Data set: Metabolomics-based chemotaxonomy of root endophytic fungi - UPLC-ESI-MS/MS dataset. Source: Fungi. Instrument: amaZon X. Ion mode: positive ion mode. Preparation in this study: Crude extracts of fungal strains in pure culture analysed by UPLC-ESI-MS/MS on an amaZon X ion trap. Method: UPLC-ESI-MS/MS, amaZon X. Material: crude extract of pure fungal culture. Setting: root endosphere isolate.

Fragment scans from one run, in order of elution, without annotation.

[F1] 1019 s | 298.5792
155.051 720
212.085 948
250.928 906
252.134 5454
253.013 10000
268.284 1954
270.298 457
279.867 2495
280.274 2771

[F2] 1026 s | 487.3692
264.185 1786
305.138 9399
306.158 1471
315.132 2803
427.334 1624
429.343 2861
431.253 1910
441.278 3135
442.235 2074
443.320 4016
445.203 10000
469.318 2069
471.287 2432
485.326 3606

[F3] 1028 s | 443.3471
261.093 10000
271.081 3853
311.258 3513
326.178 2161
373.135 2313
385.220 7729
387.242 3093
397.228 3713
399.265 3403
423.455 2225
424.292 3337
425.260 4817
426.389 3989
427.323 4072

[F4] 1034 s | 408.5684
146.039 1288
148.002 952
177.995 7217
179.048 930
195.143 1566
283.123 1315
361.155 1206
363.194 7417
364.194 1323
376.191 10000
377.219 2896
380.319 1061
391.278 1771
392.311 1169

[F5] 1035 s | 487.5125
244.141 1627
264.068 2085
303.192 1421
305.132 8203
306.137 1899
315.111 2357
367.286 2362
441.228 3027
442.303 2028
445.254 10000
446.215 3704
447.297 1470
471.249 3547
485.350 3596

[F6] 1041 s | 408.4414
134.012 737
145.990 2053
148.080 863
178.055 6694
194.942 970
195.172 1033
212.090 720
258.197 771
268.128 799
363.280 3525
376.169 10000
377.104 3442
378.215 1509
391.234 1307

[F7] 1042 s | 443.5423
142.937 1545
247.054 1886
261.083 10000
271.159 2168
275.800 1554
306.820 1921
311.256 3137
385.253 3010
397.211 5679
399.102 2927
399.285 2134
425.298 3372
426.297 1816
427.330 2390

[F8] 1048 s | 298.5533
100.074 1672
109.146 3862
180.084 3906
198.897 5059
199.243 4961
212.084 2268
215.147 10000
254.148 2825
257.085 4407
269.990 2505
270.246 2593
274.831 2932
278.178 3733
280.201 7036

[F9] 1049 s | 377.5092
157.109 1032
183.097 1333
195.067 1053
197.067 1345
237.170 1066
251.133 4272
252.128 1105
253.214 2362
283.216 1328
293.190 10000
294.197 1383
297.167 1232
307.224 2603
335.262 1439

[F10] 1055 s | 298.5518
111.053 5806
152.053 3447
165.084 4097
224.749 3130
228.958 2024
237.834 8130
249.272 4421
252.929 9849
255.771 4575
269.085 1830
270.291 2280
274.959 1957
279.145 2296
281.147 10000

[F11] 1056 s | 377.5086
157.014 1443
171.098 2524
183.076 2169
197.116 1764
226.114 1587
251.191 5742
252.123 1458
253.198 4124
279.197 2343
283.196 1788
293.210 10000
294.150 2153
297.181 2703
307.240 4912

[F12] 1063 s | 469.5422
299.220 2378
300.225 2869
328.165 3040
336.222 5415
337.168 6597
339.138 10000
340.201 2379
341.169 3210
385.192 2617
405.171 2426
433.258 2954
433.772 2290
435.279 3533
451.257 2639

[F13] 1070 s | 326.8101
131.175 875
186.204 10000
187.161 1288
232.925 2323
257.181 1387
300.022 872
301.791 2744
302.183 1471
302.799 901
303.235 2571
304.857 1010
306.162 1414
307.072 1076
308.146 1055

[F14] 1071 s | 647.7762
235.013 724
291.041 991
329.143 2184
347.185 1564
348.100 914
385.209 4385
386.211 880
441.262 10000
442.238 2451
535.412 605
591.328 5698
592.354 1749
603.482 642
625.327 542

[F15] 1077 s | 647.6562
235.048 1348
291.114 1481
329.153 2184
330.139 773
347.122 1304
385.233 3596
386.243 946
423.183 809
441.278 10000
442.264 3413
443.259 588
535.312 1293
591.329 4883
592.317 1658

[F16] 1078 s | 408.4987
133.117 3203
178.012 5312
314.147 2805
363.294 2576
376.268 10000
377.193 2891
389.290 2832
398.673 3772
399.121 2896
401.309 2942
401.892 4307
402.467 3599
403.345 2664
404.323 2487

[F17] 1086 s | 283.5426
183.998 9712
201.962 5791
203.037 10000
206.760 1037
219.914 1547
220.976 3457
221.240 1703
241.783 4500
247.232 2815
258.986 1901
259.796 1561
260.821 1124
265.191 3955
266.200 1023

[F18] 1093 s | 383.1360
282.883 1868
283.104 5000
283.937 10000
299.959 1989
301.854 4487
302.866 2725
303.134 2712
304.851 1947
305.201 1766
327.128 2094
327.759 2228
336.155 2949
365.086 3379
370.741 1722

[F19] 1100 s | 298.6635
185.980 10000
186.978 1616
274.786 988
276.804 1107
278.995 2793
279.252 877
280.011 2886
283.962 1431
285.046 988
287.241 834
291.767 1024
293.181 757
297.012 780

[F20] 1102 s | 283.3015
163.212 1185
177.165 2035
183.971 9502
201.958 3743
202.982 2559
205.075 1628
241.754 5537
242.954 1610
247.220 6948
258.996 2971
259.879 3208
260.820 1853
264.039 2465
265.193 10000

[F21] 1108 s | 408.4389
146.015 1576
178.081 4402
280.065 1627
281.183 1868
283.155 1571
318.726 1840
365.338 1525
376.174 10000
377.221 2986
385.850 2720
390.227 1652
391.045 1626
391.388 1725
400.153 2233

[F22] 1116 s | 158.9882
113.024 3159
115.011 6206
126.027 1282
139.170 1958
139.957 2141
141.950 8203
148.951 2747
149.957 10000

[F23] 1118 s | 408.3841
178.019 7446
266.197 1937
309.201 1682
347.914 1760
376.250 10000
377.216 3286
378.104 2075
380.027 2402
381.172 2073
389.174 2725
390.111 1726
391.087 3906
393.224 2324
397.097 1716

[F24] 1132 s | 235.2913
147.099 4004
157.096 5576
159.133 9854
175.095 6396
176.108 3635
185.117 3401
189.075 10000
189.970 3416
191.139 8672
192.040 3254
203.099 4744
207.110 4885
209.896 3420
217.059 5811

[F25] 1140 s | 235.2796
147.118 3562
157.093 2576
159.103 10000
175.108 5596
176.109 3481
185.102 3733
189.081 6230
191.135 7192
193.061 2091
203.078 4026
205.017 1888
207.025 3999
217.002 5205
219.016 5005

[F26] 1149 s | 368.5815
201.129 4307
223.106 2585
239.173 10000
240.145 3604
241.143 1892
243.202 1107
291.195 1483
293.219 1617
298.135 1957
318.177 1603
319.106 2396
322.806 1095
336.139 3716
337.146 1492

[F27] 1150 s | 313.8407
103.068 3220
109.053 5264
110.866 3472
123.053 3879
125.157 4797
148.991 4194
239.226 10000
257.247 6401
269.731 4463
284.772 3828
286.951 4089
295.076 3391
304.038 7065
311.778 5498

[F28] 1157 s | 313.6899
108.998 4385
131.080 2942
151.021 2500
239.142 2756
240.278 3037
245.303 2668
257.203 10000
268.165 2944
283.742 2678
285.343 2629
291.900 5806
296.150 2466
296.918 2856
306.338 2487

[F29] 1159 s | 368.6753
168.132 3391
201.131 4221
215.156 1937
239.169 10000
240.203 2321
291.200 2168
293.211 2109
294.164 2229
298.174 1951
318.238 2036
319.164 3909
336.204 4949
344.704 1478
350.206 1508
